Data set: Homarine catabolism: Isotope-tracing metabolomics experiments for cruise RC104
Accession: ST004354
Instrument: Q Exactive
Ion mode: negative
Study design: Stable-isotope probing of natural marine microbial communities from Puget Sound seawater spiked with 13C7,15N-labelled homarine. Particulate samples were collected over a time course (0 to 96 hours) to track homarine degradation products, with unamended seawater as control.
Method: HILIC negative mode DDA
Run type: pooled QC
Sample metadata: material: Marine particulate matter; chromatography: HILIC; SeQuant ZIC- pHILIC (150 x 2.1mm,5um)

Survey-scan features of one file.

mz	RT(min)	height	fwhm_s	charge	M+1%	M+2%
212.2363	1.58	4.1e4	12	-	-	-
221.1176	1.58	3.7e4	9	-	-	-
124.0003	1.58	3.0e4	70	-	-	-
309.2069	1.58	2.6e4	18	-	-	-
288.9972	1.58	2.5e4	11	-	-	-
155.1065	1.58	2.5e4	8	-	-	-
111.0187	1.58	1.5e4	16	-	-	-
405.1759	1.58	1.4e4	17	-	-	-
505.2279	1.58	1.4e4	17	-	-	-
141.0002	1.60	8.4e4	31	-	-	-
349.2016	1.60	7.2e4	27	1	26	-
177.0911	1.60	5.0e4	24	-	-	-
347.1860	1.60	4.6e4	19	-	-	-
459.1867	1.60	2.5e4	22	-	-	-
213.1490	1.60	2.0e4	14	-	-	-
215.1280	1.60	1.6e4	12	-	-	-
129.0146	1.60	1.5e4	8	-	-	-
257.1542	1.60	1.2e4	10	-	-	-
391.2120	1.60	1.2e4	14	-	-	-
307.1912	1.63	6.2e4	28	-	-	-
199.0426	1.63	2.4e4	12	-	-	-
306.1788	1.63	1.9e4	21	-	-	-
212.0256	1.63	1.9e4	72	-	-	-
371.1340	1.63	1.5e4	12	-	-	-
343.1546	1.63	1.4e4	8	-	-	-
191.1070	1.63	1.3e4	19	-	-	-
165.0398	1.65	8.9e4	19	-	-	-
153.0909	1.65	5.2e4	10	-	-	-
193.0698	1.65	3.6e4	13	-	-	-
207.1018	1.65	3.3e4	12	-	-	-
271.0855	1.65	2.9e4	12	-	-	-
221.0813	1.65	2.7e4	33	-	-	-
265.1442	1.65	2.2e4	29	-	-	-
279.1233	1.65	2.0e4	22	-	-	-
212.1226	1.65	1.9e4	53	-	-	-
222.5926	1.65	1.5e4	10	-	-	-
173.0221	1.66	3.7e4	19	-	-	-
157.0509	1.66	2.2e4	8	-	-	-
235.1335	1.66	2.2e4	24	-	-	-
216.0760	1.66	1.2e4	17	-	-	-
179.0340	1.69	4.4e4	31	-	-	-
61.0357	1.69	2.3e4	121	-	-	-
308.1944	1.69	1.7e4	21	-	-	-
293.1392	1.69	1.6e4	34	-	-	-
61.9910	1.69	1.4e4	14	-	-	-
305.0815	1.69	1.3e4	24	-	-	-
223.1334	1.71	6.7e4	14	-	-	-
277.1442	1.71	4.6e4	38	-	-	-
277.1554	1.71	3.5e4	15	-	-	-
141.0909	1.71	3.4e4	23	-	-	-
321.1703	1.71	3.2e4	26	-	-	-
155.1067	1.71	2.0e4	17	-	-	-
151.0753	1.71	2.0e4	50	-	-	-
361.1651	1.71	1.9e4	21	-	-	-
167.1067	1.71	1.6e4	10	-	-	-
61.0361	1.73	4.7e4	9	-	-	-
222.0908	1.73	4.6e4	17	-	-	-
212.0183	1.73	4.1e4	23	-	-	-
381.1914	1.73	3.5e4	34	-	-	-
153.0216	1.73	3.1e4	29	-	-	-
363.1809	1.73	3.0e4	25	-	-	-
185.1174	1.73	2.7e4	27	-	-	-
505.1921	1.73	2.4e4	13	-	-	-
99.0438	1.73	1.9e4	25	-	-	-
61.0032	1.73	1.5e4	76	-	-	-
233.1178	1.73	1.5e4	10	-	-	-
183.1381	1.73	1.3e4	15	-	-	-
159.0064	1.75	5.2e4	18	-	-	-
212.1322	1.75	4.0e4	45	-	-	-
295.1546	1.75	3.7e4	30	-	-	-
163.0754	1.75	3.6e4	25	-	-	-
165.0183	1.75	2.3e4	25	-	-	-
337.1652	1.75	2.1e4	22	-	-	-
250.0362	1.75	1.9e4	9	-	-	-
379.1757	1.75	1.8e4	25	-	-	-
211.7862	1.75	1.6e4	36	-	-	-
135.0347	1.75	1.4e4	14	-	-	-
195.0292	1.75	1.3e4	10	-	-	-
435.1864	1.75	1.2e4	13	-	-	-
365.1964	1.77	4.9e4	34	1	32	-
211.2792	1.77	4.5e4	7	-	-	-
207.0657	1.77	2.0e4	31	-	-	-
180.0452	1.77	1.9e4	10	-	-	-
335.1497	1.77	1.3e4	26	-	-	-
221.0446	1.77	1.2e4	24	-	-	-
243.1709	1.80	6.4e4	17	-	-	-
121.0282	1.80	3.0e4	100	-	-	-
193.0136	1.80	1.6e4	17	-	-	-
157.0095	1.80	1.5e4	10	-	-	-
125.0959	1.80	1.4e4	16	-	-	-
61.0361	1.82	4.5e4	26	-	-	-
147.0835	1.82	3.4e4	23	-	-	-
228.0909	1.82	3.1e4	16	-	-	-
119.0602	1.82	1.8e4	13	-	-	-
236.1243	1.82	1.7e4	42	-	-	-
239.1283	1.82	1.6e4	29	-	-	-
193.0861	1.82	1.5e4	12	-	-	-
137.0596	1.84	3.4e4	16	-	-	-
209.1176	1.84	2.7e4	14	-	-	-
199.1332	1.84	2.6e4	33	-	-	-
225.0760	1.84	2.3e4	37	-	-	-
237.1128	1.84	1.7e4	25	-	-	-
197.0810	1.86	6.9e4	24	-	-	-
323.1859	1.86	5.6e4	22	1	33	-
107.0431	1.86	5.0e4	9	-	-	-
65.0132	1.86	5.0e4	7	-	-	-
145.0859	1.86	4.3e4	25	-	-	-
147.0665	1.86	3.3e4	13	-	-	-
131.0350	1.86	3.3e4	7	-	-	-
66.0084	1.86	3.1e4	18	-	-	-
122.0347	1.86	3.0e4	9	-	-	-
108.0554	1.86	2.6e4	24	-	-	-
139.0753	1.86	2.5e4	21	-	-	-
253.1077	1.86	2.1e4	33	-	-	-
239.0919	1.86	1.9e4	47	-	-	-
326.2445	1.86	1.7e4	9	-	-	-
71.0125	1.86	1.5e4	65	-	-	-
327.2175	1.86	1.4e4	14	-	-	-
228.0952	1.86	1.3e4	17	-	-	-
112.9843	1.88	4.0e4	21	-	-	-
148.0505	1.88	3.3e4	7	-	-	-
159.0836	1.88	2.9e4	22	-	-	-
96.0077	1.88	2.1e4	17	-	-	-
291.1234	1.88	1.8e4	8	-	-	-
219.1021	1.88	1.6e4	21	-	-	-
149.0961	1.88	1.3e4	27	-	-	-
325.2016	1.90	7.5e4	21	1	21	-
213.9631	1.90	7.1e4	26	-	-	-
83.0489	1.90	4.6e4	9	-	-	-
211.9112	1.90	4.4e4	12	-	-	-
195.1020	1.90	3.5e4	33	-	-	-
61.0141	1.90	1.5e4	10	-	-	-
156.9421	1.90	1.4e4	32	-	-	-
267.1235	1.90	1.2e4	17	-	-	-
227.0919	1.92	8.5e4	21	-	-	-
213.1600	1.92	2.6e4	15	-	-	-
125.0232	1.92	2.2e4	9	-	-	-
117.0908	1.92	2.2e4	27	-	-	-
297.1526	1.92	1.8e4	37	-	-	-
121.0646	1.92	1.7e4	25	-	-	-
211.9129	1.92	1.6e4	12	-	-	-
213.0564	1.95	1.5e4	20	-	-	-
105.0445	1.97	7.7e4	11	-	-	-
120.0554	1.97	7.6e4	6	-	-	-
82.0285	1.97	7.3e4	7	-	-	-
150.0661	1.97	5.9e4	6	-	-	-
133.0507	1.97	5.0e4	6	-	-	-
197.1175	1.97	5.0e4	5	-	-	-
121.0507	1.97	4.2e4	6	-	-	-
111.0551	1.97	4.0e4	18	-	-	-
130.0398	1.97	3.9e4	23	-	-	-
99.0186	1.97	3.8e4	15	-	-	-
96.0553	1.97	3.7e4	24	-	-	-
118.0398	1.97	3.7e4	16	-	-	-
97.0394	1.97	2.9e4	17	-	-	-
263.1398	1.97	2.1e4	17	-	-	-
134.0711	1.97	2.0e4	24	-	-	-
61.0028	1.97	1.9e4	72	-	-	-
189.0768	1.97	1.8e4	8	-	-	-
137.0345	1.97	1.8e4	14	-	-	-
229.1551	1.99	6.4e4	19	-	-	-
125.0595	1.99	4.8e4	19	-	-	-
68.0128	1.99	4.5e4	12	-	-	-
255.0870	1.99	2.9e4	15	-	-	-
177.0772	1.99	2.1e4	17	-	-	-
217.0415	1.99	2.1e4	15	-	-	-
108.0191	1.99	2.0e4	21	-	-	-
265.1572	1.99	1.5e4	38	-	-	-
94.9124	1.99	1.4e4	45	-	-	-
96.9104	1.99	1.3e4	26	-	-	-
199.0063	2.01	6.9e4	19	-	-	-
179.0374	2.01	6.4e4	9	-	-	-
137.0232	2.01	3.6e4	27	-	-	-
209.0830	2.01	2.9e4	25	-	-	-
187.1330	2.01	2.1e4	39	-	-	-
144.0443	2.01	1.9e4	12	-	-	-
273.0978	2.01	1.8e4	26	-	-	-
300.1926	2.01	1.6e4	21	-	-	-
87.0074	2.01	1.6e4	36	-	-	-
153.0181	2.01	1.3e4	28	-	-	-
188.9505	2.01	1.2e4	15	-	-	-
186.0264	2.01	1.2e4	22	-	-	-
129.0545	2.04	5.9e4	24	-	-	-
375.1291	2.04	5.0e4	16	-	-	-
180.0326	2.04	3.6e4	19	-	-	-
228.1599	2.04	3.5e4	13	-	-	-
368.2154	2.04	1.9e4	19	-	-	-
261.1274	2.04	1.8e4	14	-	-	-
310.8771	2.04	1.6e4	11	-	-	-
126.9037	2.04	1.5e4	41	-	-	-
152.0342	2.04	1.3e4	74	-	-	-
110.0234	2.04	1.2e4	34	-	-	-
136.0504	2.06	6.2e4	8	-	-	-
134.0347	2.06	5.7e4	11	-	-	-
131.0351	2.06	5.7e4	9	-	-	-
367.2120	2.06	4.7e4	23	-	-	-
124.0504	2.06	4.5e4	12	-	-	-
138.0661	2.06	4.3e4	12	-	-	-
157.0509	2.06	4.1e4	13	-	-	-
107.0237	2.06	4.0e4	22	-	-	-
